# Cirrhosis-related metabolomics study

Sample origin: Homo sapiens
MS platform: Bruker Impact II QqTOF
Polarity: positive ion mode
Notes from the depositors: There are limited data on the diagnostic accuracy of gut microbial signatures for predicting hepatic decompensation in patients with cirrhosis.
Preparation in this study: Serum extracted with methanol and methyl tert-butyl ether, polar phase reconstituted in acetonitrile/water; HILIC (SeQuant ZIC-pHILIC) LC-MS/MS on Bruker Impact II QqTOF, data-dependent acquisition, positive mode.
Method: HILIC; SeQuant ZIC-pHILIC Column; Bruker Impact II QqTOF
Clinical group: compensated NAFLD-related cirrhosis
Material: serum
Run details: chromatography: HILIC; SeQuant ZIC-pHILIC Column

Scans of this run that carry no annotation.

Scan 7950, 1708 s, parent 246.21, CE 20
- 246.21 (100)

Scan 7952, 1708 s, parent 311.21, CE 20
- 311.21 (100)
- 91.06 (94)

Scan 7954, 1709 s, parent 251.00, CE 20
- 223.98 (100)
- 241.99 (70)

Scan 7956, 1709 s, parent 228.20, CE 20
- 95.09 (100)
- 109.11 (68)
- 81.07 (47)
- 67.06 (46)
- 83.09 (34)
- 175.15 (31)
- 97.11 (24)
- 193.17 (18)
- 69.07 (16)

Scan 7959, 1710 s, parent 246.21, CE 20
- 246.21 (100)
- 88.08 (27)

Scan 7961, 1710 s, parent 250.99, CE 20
- 223.98 (100)

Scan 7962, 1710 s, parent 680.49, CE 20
- 663.46 (100)
- 664.47 (57)

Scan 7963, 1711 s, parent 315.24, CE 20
- 315.24 (100)
- 91.06 (63)

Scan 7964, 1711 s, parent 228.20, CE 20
- 95.09 (100)
- 109.10 (67)
- 81.07 (53)
- 83.09 (40)
- 97.11 (35)
- 67.06 (33)
- 175.15 (20)
- 193.16 (19)

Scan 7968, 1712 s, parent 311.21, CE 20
- 311.21 (100)
- 91.06 (67)

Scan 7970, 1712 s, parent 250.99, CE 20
- 241.99 (100)
- 196.97 (72)
- 223.98 (65)
- 250.99 (50)

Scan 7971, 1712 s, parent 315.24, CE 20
- 315.24 (100)

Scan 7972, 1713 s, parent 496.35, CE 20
- 184.08 (100)
- 496.35 (93)
- 104.11 (60)

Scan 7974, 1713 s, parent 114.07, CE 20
- 70.07 (100)

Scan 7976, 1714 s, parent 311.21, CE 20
- 311.21 (100)
- 91.06 (75)

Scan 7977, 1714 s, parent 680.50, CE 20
- 663.46 (100)
- 664.47 (37)

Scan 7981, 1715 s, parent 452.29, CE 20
- 337.28 (100)
- 417.25 (56)
- 155.02 (42)
- 263.25 (36)
- 419.26 (31)
- 98.99 (27)

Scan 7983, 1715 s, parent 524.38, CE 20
- 524.38 (100)

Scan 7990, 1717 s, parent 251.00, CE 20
- 223.98 (100)
- 241.99 (72)
- 196.97 (52)
- 250.99 (48)

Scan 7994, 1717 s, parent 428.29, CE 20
- 313.28 (100)
- 393.25 (91)
- 155.02 (34)

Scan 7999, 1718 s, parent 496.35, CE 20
- 496.35 (100)
- 184.08 (39)
- 104.11 (32)

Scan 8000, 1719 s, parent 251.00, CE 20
- 223.98 (100)
- 241.99 (61)
- 196.97 (55)

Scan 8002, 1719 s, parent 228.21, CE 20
- 95.09 (100)
- 109.10 (57)
- 81.07 (35)
- 69.07 (31)
- 97.11 (31)

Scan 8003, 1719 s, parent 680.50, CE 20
- 663.46 (100)
- 664.47 (58)

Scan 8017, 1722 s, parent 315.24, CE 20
- 315.24 (100)
- 91.06 (77)
- 193.13 (57)

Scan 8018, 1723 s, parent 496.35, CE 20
- 496.35 (100)
- 184.08 (53)

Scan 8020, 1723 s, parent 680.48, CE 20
- 663.46 (100)
- 664.46 (48)
- 607.40 (22)

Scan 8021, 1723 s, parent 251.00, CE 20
- 223.98 (100)
- 241.99 (64)
- 196.97 (62)

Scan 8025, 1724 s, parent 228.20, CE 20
- 95.09 (100)
- 81.07 (84)
- 109.11 (80)
- 83.09 (71)
- 67.06 (55)
- 175.15 (49)

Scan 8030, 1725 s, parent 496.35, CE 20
- 496.35 (100)
- 104.11 (69)
- 184.08 (52)

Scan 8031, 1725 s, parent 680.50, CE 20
- 663.46 (100)
- 664.47 (46)
- 607.40 (21)

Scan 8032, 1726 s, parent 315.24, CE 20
- 315.24 (100)
- 91.06 (95)

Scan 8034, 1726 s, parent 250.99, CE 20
- 242.00 (100)
- 223.98 (94)
- 196.97 (85)
- 250.99 (70)

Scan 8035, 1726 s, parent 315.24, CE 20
- 91.06 (100)
- 315.24 (79)

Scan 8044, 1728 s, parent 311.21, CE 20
- 91.06 (100)
- 311.21 (99)

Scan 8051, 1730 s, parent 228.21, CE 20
- 95.09 (100)

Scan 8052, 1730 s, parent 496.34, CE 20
- 496.35 (100)
- 184.08 (58)
- 104.11 (41)

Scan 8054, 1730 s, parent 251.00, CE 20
- 223.98 (100)
- 241.99 (99)
- 250.99 (88)
- 196.97 (81)

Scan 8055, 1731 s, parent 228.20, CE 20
- 109.11 (100)
- 81.07 (93)
- 95.09 (74)

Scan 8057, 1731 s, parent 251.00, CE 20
- 241.99 (100)
- 223.98 (94)
- 196.97 (92)

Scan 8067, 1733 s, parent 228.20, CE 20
- 95.09 (100)
- 109.11 (53)
- 83.09 (46)

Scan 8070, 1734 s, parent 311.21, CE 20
- 311.21 (100)
- 91.06 (78)
- 295.18 (62)

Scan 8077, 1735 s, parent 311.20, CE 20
- 311.21 (100)

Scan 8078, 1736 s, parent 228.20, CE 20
- 95.09 (100)
- 83.09 (60)
- 81.07 (58)
- 67.06 (56)
- 109.10 (49)

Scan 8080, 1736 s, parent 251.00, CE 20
- 223.98 (100)
- 250.99 (97)
- 241.99 (83)

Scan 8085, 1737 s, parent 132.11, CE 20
- 73.07 (100)

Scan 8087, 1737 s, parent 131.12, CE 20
- 73.07 (100)

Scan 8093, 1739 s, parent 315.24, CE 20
- 315.24 (100)
- 91.06 (92)

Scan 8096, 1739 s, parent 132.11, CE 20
- 73.07 (100)

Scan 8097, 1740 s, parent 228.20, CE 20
- 95.09 (100)
- 109.11 (56)
- 81.07 (47)

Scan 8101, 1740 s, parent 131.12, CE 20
- 73.07 (100)

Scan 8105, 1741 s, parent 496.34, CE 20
- 496.35 (100)
- 184.08 (42)
- 104.11 (40)

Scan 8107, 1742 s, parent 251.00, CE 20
- 241.99 (100)
- 223.98 (89)
- 251.00 (83)
- 196.97 (79)

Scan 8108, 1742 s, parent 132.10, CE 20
- 73.07 (100)

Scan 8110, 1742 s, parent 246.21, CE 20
- 246.21 (100)

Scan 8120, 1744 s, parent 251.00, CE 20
- 223.98 (100)
- 241.99 (77)
- 196.97 (50)

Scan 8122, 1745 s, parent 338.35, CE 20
- 338.35 (100)

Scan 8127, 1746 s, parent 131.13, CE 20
- 73.07 (100)
- 86.10 (44)

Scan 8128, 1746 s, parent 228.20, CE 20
- 95.09 (100)
- 109.11 (44)
- 81.07 (33)

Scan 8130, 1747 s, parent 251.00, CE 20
- 241.99 (100)
- 196.97 (92)
- 223.98 (81)
- 250.99 (72)

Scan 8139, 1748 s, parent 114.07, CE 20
- 114.07 (100)

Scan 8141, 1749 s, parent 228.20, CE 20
- 95.09 (100)
- 81.07 (50)
- 109.11 (46)
- 67.06 (42)

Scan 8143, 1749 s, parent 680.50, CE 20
- 663.46 (100)
- 664.46 (76)
- 607.40 (29)
- 665.47 (19)

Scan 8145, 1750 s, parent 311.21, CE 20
- 91.06 (100)
- 311.21 (68)

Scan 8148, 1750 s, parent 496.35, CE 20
- 496.35 (100)
- 184.08 (50)
- 104.11 (43)

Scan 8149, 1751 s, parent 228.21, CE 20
- 81.07 (100)
- 95.09 (93)
- 67.06 (84)

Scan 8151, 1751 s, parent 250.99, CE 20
- 241.99 (100)
- 223.98 (93)
- 250.99 (88)
- 196.97 (72)

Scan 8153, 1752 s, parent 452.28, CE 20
- 337.28 (100)
- 417.25 (73)
- 155.02 (69)
- 339.30 (57)
- 263.24 (48)

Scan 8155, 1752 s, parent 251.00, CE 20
- 223.98 (100)
- 196.97 (67)
- 242.00 (64)
- 250.99 (44)

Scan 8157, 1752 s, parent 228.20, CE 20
- 95.09 (100)
- 175.16 (51)
- 67.06 (46)
- 81.07 (44)

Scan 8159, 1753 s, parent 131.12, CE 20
- 73.07 (100)

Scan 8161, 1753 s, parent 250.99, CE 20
- 241.99 (100)
- 223.98 (76)
- 251.00 (56)

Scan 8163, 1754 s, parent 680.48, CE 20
- 663.46 (100)
- 664.47 (41)
- 607.40 (15)

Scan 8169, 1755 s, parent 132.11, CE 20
- 73.07 (100)
- 86.10 (50)

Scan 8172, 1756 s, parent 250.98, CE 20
- 241.99 (100)
- 223.98 (85)
- 196.97 (55)
- 251.00 (49)

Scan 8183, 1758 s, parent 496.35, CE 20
- 496.35 (100)
- 104.11 (51)
- 184.08 (46)

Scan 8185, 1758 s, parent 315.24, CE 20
- 91.06 (100)
- 315.24 (81)

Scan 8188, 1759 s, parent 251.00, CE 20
- 223.98 (100)
- 241.99 (92)
- 196.97 (69)
- 250.99 (54)

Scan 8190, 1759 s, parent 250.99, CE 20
- 241.99 (100)
- 223.98 (86)
- 250.99 (71)
- 196.97 (46)

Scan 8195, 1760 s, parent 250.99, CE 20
- 223.98 (100)
- 241.99 (62)
- 250.99 (57)
- 196.97 (52)

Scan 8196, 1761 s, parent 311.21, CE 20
- 91.06 (100)
- 311.21 (55)

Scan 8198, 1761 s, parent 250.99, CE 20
- 241.99 (100)
- 223.98 (86)
- 196.97 (54)
- 251.00 (43)

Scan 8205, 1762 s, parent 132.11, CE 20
- 73.07 (100)
- 86.10 (56)

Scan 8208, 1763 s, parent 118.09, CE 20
- 72.08 (100)

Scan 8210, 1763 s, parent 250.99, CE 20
- 241.99 (100)
- 223.98 (86)
- 196.97 (64)
- 251.00 (58)

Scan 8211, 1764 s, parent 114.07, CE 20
- 114.07 (100)

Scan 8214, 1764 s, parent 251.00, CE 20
- 223.98 (100)
- 241.99 (88)
- 196.97 (54)
- 250.99 (53)

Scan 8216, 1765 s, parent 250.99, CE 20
- 242.00 (100)
- 223.98 (82)
- 250.99 (68)
- 196.97 (61)

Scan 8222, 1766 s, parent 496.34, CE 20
- 496.35 (100)
- 104.11 (49)
- 184.08 (42)

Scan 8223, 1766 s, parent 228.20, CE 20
- 95.09 (100)
- 109.11 (68)
- 100.12 (53)

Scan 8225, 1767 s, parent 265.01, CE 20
- 250.99 (100)
- 223.98 (70)
- 241.99 (43)
- 251.99 (26)

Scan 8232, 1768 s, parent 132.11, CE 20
- 73.07 (100)

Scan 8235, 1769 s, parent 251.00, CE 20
- 223.98 (100)
- 196.97 (62)
- 241.99 (52)
- 250.99 (42)

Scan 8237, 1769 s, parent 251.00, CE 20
- 223.98 (100)
- 241.99 (64)
- 250.99 (48)
- 196.97 (45)

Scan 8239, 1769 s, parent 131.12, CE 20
- 73.07 (100)

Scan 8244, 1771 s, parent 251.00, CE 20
- 241.99 (100)
- 223.98 (100)
- 250.99 (72)
- 196.97 (62)

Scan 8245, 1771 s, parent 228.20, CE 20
- 95.09 (100)
- 109.11 (63)
- 81.07 (56)
- 67.06 (49)

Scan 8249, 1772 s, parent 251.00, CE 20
- 250.99 (100)
- 241.99 (96)
- 196.97 (95)
- 223.98 (94)

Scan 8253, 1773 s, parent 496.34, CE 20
- 496.35 (100)
- 184.08 (60)
- 104.11 (27)

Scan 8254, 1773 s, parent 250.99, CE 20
- 223.98 (100)
- 242.00 (96)
- 250.99 (57)
- 196.97 (56)

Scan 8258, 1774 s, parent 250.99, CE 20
- 241.99 (100)
- 223.98 (73)
- 196.97 (64)
- 251.00 (49)

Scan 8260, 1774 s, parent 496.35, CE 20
- 496.35 (100)
- 184.08 (44)
- 104.11 (41)

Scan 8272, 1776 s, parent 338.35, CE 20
- 338.35 (100)

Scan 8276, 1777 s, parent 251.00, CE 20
- 241.99 (100)
- 223.98 (75)
- 196.97 (73)
- 250.99 (66)

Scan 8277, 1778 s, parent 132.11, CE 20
- 73.07 (100)
- 86.10 (47)

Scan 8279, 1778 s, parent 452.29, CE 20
- 337.28 (100)
- 417.25 (71)
- 155.02 (63)

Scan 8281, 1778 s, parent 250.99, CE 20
- 223.98 (100)
- 241.99 (80)
- 196.97 (61)
- 250.99 (40)

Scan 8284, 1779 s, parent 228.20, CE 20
- 95.09 (100)
- 109.11 (52)

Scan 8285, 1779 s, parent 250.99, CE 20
- 223.98 (100)
- 241.99 (100)
- 250.99 (58)

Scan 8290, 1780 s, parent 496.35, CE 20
- 496.35 (100)
- 184.08 (64)
- 104.11 (48)

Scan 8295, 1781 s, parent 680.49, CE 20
- 663.46 (100)
- 664.47 (55)
- 607.40 (17)
- 665.47 (14)

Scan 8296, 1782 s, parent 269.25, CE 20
- 250.99 (100)
- 223.98 (62)
- 241.99 (42)
- 251.99 (27)

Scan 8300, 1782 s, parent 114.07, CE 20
- 114.07 (100)

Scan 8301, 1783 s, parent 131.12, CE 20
- 73.07 (100)
- 86.10 (37)

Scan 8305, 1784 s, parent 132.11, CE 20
- 73.07 (100)
- 86.10 (63)

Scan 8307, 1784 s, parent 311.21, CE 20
- 91.06 (100)
- 311.21 (36)

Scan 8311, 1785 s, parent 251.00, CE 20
- 223.98 (100)
- 241.99 (84)
- 196.97 (47)
- 250.99 (39)

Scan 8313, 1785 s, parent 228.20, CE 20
- 95.09 (100)
- 67.06 (50)
